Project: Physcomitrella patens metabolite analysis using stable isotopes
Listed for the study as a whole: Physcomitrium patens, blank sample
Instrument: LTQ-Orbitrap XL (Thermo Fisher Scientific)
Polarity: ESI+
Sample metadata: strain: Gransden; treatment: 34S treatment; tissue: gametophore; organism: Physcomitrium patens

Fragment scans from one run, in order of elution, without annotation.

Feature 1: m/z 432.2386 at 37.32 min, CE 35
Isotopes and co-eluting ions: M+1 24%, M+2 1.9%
- LARGE (over 25%): 387.073
- MEDIUM (5 to 25%): 281.018	369.089

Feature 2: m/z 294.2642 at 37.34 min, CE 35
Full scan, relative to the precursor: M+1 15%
- LARGE (over 25%): 249.026
- MEDIUM (5 to 25%): 250.030

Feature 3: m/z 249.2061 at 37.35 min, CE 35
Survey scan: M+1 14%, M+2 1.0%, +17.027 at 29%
- LARGE (over 25%): 173.051	174.063
- MEDIUM (5 to 25%): 100.991	114.857	115.989	232.140
- SMALL (up to 5%): 176.068

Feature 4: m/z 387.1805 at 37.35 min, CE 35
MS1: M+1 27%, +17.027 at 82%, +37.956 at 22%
- LARGE (over 25%): 119.127	126.967	262.938	265.219	281.137
- MEDIUM (5 to 25%): 137.156	233.072	245.109	369.112	370.288

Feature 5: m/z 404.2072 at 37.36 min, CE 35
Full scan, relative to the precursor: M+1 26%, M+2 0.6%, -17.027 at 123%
- LARGE (over 25%): 387.145
- MEDIUM (5 to 25%): 386.413

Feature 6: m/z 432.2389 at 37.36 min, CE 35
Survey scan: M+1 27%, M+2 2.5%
- LARGE (over 25%): 387.051
- MEDIUM (5 to 25%): 281.139	369.202
- SMALL (up to 5%): 267.023	361.375

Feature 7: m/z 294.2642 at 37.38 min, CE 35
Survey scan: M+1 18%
- LARGE (over 25%): 249.082
- MEDIUM (5 to 25%): 250.103

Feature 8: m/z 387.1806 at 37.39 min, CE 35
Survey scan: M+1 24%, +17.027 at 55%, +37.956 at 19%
- LARGE (over 25%): 127.060	263.106	265.210	281.053
- MEDIUM (5 to 25%): 119.049	145.102	233.151	245.036	369.167	370.256

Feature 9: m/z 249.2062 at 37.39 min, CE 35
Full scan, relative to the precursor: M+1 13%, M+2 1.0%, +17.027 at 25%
- LARGE (over 25%): 116.026	173.094	174.110
- MEDIUM (5 to 25%): 101.023	115.016	117.063	232.058
- SMALL (up to 5%): 118.075	175.990

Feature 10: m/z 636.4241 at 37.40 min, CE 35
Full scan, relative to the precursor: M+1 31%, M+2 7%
- LARGE (over 25%): 618.344
- MEDIUM (5 to 25%): 495.461

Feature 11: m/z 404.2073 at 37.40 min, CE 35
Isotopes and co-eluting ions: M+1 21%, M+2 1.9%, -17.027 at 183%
- LARGE (over 25%): 386.958

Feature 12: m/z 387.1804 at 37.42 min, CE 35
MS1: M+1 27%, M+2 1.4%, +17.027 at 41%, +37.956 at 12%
- LARGE (over 25%): 127.095	263.115	265.085	281.031	369.160
- MEDIUM (5 to 25%): 119.004	145.161	233.086	245.082	370.142

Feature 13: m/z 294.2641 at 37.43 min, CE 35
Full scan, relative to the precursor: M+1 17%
- LARGE (over 25%): 249.057

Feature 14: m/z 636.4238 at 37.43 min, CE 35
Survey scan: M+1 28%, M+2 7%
- LARGE (over 25%): 618.354
- MEDIUM (5 to 25%): 495.439

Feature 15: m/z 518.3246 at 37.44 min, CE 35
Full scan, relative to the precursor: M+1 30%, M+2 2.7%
- LARGE (over 25%): 184.069	500.340

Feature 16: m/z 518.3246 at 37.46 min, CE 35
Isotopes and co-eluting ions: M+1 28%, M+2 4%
- LARGE (over 25%): 184.129	500.372
- MEDIUM (5 to 25%): 501.405

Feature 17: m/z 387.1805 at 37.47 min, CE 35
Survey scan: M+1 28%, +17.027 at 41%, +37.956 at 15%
- LARGE (over 25%): 127.021	263.018	265.058	281.019	369.094
- MEDIUM (5 to 25%): 119.002	137.148	145.011	233.067	245.018

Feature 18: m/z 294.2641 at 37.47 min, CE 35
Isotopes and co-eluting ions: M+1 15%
- LARGE (over 25%): 249.047

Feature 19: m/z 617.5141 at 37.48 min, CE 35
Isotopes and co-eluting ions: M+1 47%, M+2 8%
- LARGE (over 25%): 525.391	599.441
- MEDIUM (5 to 25%): 221.179	337.393	505.472	507.510	519.456	533.371	543.425	581.460

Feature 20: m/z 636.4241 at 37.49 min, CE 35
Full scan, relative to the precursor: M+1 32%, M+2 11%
- LARGE (over 25%): 618.311
- MEDIUM (5 to 25%): 495.410

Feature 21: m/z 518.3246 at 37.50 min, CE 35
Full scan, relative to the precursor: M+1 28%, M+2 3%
- LARGE (over 25%): 184.085	500.341
- MEDIUM (5 to 25%): 501.357
- SMALL (up to 5%): 185.097

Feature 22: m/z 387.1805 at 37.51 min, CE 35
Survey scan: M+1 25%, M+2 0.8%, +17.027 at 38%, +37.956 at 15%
- LARGE (over 25%): 119.020	127.074	263.043	281.031	369.119
- MEDIUM (5 to 25%): 137.137	145.097	233.109	245.142	265.117

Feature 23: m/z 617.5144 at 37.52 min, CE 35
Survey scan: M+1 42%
- LARGE (over 25%): 525.416	599.421
- MEDIUM (5 to 25%): 221.257	337.291	505.436	519.428	533.419	543.474	581.420
- SMALL (up to 5%): 339.405

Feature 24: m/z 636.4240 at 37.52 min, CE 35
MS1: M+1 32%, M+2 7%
- LARGE (over 25%): 618.360
- MEDIUM (5 to 25%): 495.412

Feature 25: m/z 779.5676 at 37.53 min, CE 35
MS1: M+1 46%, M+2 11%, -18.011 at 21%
- LARGE (over 25%): 617.302	761.344
- MEDIUM (5 to 25%): 535.388	607.354	683.574	706.946	723.393	743.576	762.011	770.653

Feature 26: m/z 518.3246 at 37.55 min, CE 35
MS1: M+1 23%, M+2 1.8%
- LARGE (over 25%): 184.063	500.359
- MEDIUM (5 to 25%): 501.443
- SMALL (up to 5%): 185.094

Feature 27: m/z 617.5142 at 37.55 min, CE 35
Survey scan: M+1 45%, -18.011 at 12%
- LARGE (over 25%): 525.349	599.431
- MEDIUM (5 to 25%): 337.315	339.337	505.365	519.446	533.535	543.406	581.350
- SMALL (up to 5%): 221.212

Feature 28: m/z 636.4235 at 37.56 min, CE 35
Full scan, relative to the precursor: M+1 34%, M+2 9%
- LARGE (over 25%): 618.346
- MEDIUM (5 to 25%): 495.388

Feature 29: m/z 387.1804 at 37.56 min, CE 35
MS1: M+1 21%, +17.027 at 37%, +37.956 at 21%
- LARGE (over 25%): 127.039	263.099	265.155	281.056	369.327
- MEDIUM (5 to 25%): 119.051	137.101	145.051	233.128	245.075

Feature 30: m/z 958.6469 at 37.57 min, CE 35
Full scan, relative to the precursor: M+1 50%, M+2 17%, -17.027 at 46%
- LARGE (over 25%): 599.513	617.564	796.486
- MEDIUM (5 to 25%): 483.822	775.469	846.232	890.574	911.826	938.072	940.288

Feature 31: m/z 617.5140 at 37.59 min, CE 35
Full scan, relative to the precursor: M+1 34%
- LARGE (over 25%): 380.333	525.413	599.441	600.490
- MEDIUM (5 to 25%): 208.213	306.241	362.333	520.535	526.505	543.521

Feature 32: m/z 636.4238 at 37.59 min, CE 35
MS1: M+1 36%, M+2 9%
- LARGE (over 25%): 618.360
- MEDIUM (5 to 25%): 495.458

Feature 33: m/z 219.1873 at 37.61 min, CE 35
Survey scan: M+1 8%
- LARGE (over 25%): 163.076	191.218	201.208
- MEDIUM (5 to 25%): 78.058	92.105	147.107	173.172	175.101	177.200	203.120

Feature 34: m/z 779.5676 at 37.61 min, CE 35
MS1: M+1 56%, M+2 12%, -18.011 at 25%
- LARGE (over 25%): 617.539	761.281
- MEDIUM (5 to 25%): 465.665	552.411	616.892	657.213	725.651	743.349	761.986
- SMALL (up to 5%): 707.549

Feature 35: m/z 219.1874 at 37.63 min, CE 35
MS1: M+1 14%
- LARGE (over 25%): 161.133	163.145	191.139	201.088	202.070
- MEDIUM (5 to 25%): 78.076	91.997	174.081	175.171	177.111

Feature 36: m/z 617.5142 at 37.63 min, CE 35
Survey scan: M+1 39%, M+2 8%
- LARGE (over 25%): 525.362	599.411
- MEDIUM (5 to 25%): 337.377	505.422	533.425	543.424	581.359
- SMALL (up to 5%): 339.352	519.508	561.535

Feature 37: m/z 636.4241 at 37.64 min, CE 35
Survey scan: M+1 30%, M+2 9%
- LARGE (over 25%): 618.401
- MEDIUM (5 to 25%): 495.402

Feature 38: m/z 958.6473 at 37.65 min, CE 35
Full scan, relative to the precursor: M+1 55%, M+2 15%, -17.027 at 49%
- LARGE (over 25%): 599.693	617.551	796.500	940.312
- MEDIUM (5 to 25%): 634.608	698.665	703.591	795.682	864.099	914.980

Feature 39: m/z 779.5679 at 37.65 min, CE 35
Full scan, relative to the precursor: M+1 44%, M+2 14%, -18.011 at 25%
- LARGE (over 25%): 617.517	743.368	761.605
- MEDIUM (5 to 25%): 439.253	481.238	662.830	698.868	734.537	761.005	770.626

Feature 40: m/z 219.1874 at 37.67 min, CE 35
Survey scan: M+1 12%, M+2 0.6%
- LARGE (over 25%): 161.052	163.207	191.182
- MEDIUM (5 to 25%): 78.106	164.083	175.211	177.058	192.198	201.122	202.187

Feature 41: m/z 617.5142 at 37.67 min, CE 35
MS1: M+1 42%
- LARGE (over 25%): 525.364	599.411
- MEDIUM (5 to 25%): 221.191	505.452	519.361	533.418	543.443	581.535
- SMALL (up to 5%): 337.378	561.483

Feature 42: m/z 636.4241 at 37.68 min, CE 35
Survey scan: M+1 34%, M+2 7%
- LARGE (over 25%): 618.384
- MEDIUM (5 to 25%): 495.426

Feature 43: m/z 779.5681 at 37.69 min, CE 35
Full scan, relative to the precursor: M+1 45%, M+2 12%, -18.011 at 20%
- LARGE (over 25%): 617.566	761.262
- MEDIUM (5 to 25%): 547.428	615.908	637.464	676.330	699.050	735.468	743.025	770.067

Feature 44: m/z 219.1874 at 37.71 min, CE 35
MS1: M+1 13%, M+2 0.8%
- LARGE (over 25%): 163.085	191.173
- MEDIUM (5 to 25%): 78.008	92.113	147.184	161.173	164.177	199.023	201.179	202.134

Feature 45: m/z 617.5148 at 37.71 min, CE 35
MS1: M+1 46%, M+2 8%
- LARGE (over 25%): 525.389	599.447
- MEDIUM (5 to 25%): 337.293	339.326	505.428	519.316	533.449	543.478	581.349
- SMALL (up to 5%): 507.503

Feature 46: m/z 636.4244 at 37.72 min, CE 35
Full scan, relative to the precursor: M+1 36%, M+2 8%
- LARGE (over 25%): 618.331
- MEDIUM (5 to 25%): 495.423

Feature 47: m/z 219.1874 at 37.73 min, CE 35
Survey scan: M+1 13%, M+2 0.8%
- LARGE (over 25%): 162.133	174.068	191.141	192.233	202.183
- MEDIUM (5 to 25%): 78.049	92.020	146.138	161.100	178.159

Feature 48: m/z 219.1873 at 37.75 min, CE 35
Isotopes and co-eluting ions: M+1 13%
- LARGE (over 25%): 219.191
- MEDIUM (5 to 25%): 163.142	191.160
- SMALL (up to 5%): 78.073	92.075	103.053	161.166	164.120	177.173	201.232

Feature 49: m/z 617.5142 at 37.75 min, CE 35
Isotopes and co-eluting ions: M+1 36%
- LARGE (over 25%): 525.484	599.416
- MEDIUM (5 to 25%): 337.325	505.490	519.494	533.353	543.460	561.490	581.350
- SMALL (up to 5%): 547.443

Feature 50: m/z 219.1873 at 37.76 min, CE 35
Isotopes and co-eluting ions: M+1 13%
- LARGE (over 25%): 163.089	164.128	174.165	202.170
- MEDIUM (5 to 25%): 78.055	134.141	146.094	148.119	176.169	184.194

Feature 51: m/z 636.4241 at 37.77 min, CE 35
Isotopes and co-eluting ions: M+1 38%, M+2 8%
- LARGE (over 25%): 618.358
- MEDIUM (5 to 25%): 495.479

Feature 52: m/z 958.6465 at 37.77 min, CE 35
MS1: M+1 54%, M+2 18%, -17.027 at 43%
- LARGE (over 25%): 599.049	617.416	796.300	811.557	864.425
- MEDIUM (5 to 25%): 606.728	861.411	883.647	914.435	940.808

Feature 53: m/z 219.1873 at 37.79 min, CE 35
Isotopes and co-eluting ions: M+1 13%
- LARGE (over 25%): 161.075	163.072	191.166
- MEDIUM (5 to 25%): 77.951	92.045	147.100	164.046	175.173	192.246	201.150

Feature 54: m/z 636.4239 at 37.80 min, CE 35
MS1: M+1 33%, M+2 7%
- LARGE (over 25%): 618.367
- MEDIUM (5 to 25%): 495.453

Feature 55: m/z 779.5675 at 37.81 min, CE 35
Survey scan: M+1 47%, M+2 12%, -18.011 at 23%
- LARGE (over 25%): 617.017	617.652	761.367
- MEDIUM (5 to 25%): 262.969	580.792	680.925	733.229	743.183	762.604	769.934

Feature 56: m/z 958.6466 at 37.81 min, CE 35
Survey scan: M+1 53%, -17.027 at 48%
- LARGE (over 25%): 599.869	617.604	778.377	846.527	864.397	899.858	940.580
- MEDIUM (5 to 25%): 549.342	795.243	796.397

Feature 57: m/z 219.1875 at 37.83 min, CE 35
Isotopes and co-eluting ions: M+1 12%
- LARGE (over 25%): 161.185	163.189	191.114	201.161
- MEDIUM (5 to 25%): 77.954	92.052	175.164	177.149	199.154	202.053

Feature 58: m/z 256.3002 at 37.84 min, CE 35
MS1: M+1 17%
- LARGE (over 25%): 85.168	238.094	239.088

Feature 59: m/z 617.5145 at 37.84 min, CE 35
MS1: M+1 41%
- LARGE (over 25%): 599.481
- MEDIUM (5 to 25%): 337.396	505.427	519.473	525.551	533.383	543.496	561.467
- SMALL (up to 5%): 339.250	581.437

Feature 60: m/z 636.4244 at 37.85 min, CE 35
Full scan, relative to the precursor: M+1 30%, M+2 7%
- LARGE (over 25%): 618.325
- MEDIUM (5 to 25%): 495.337
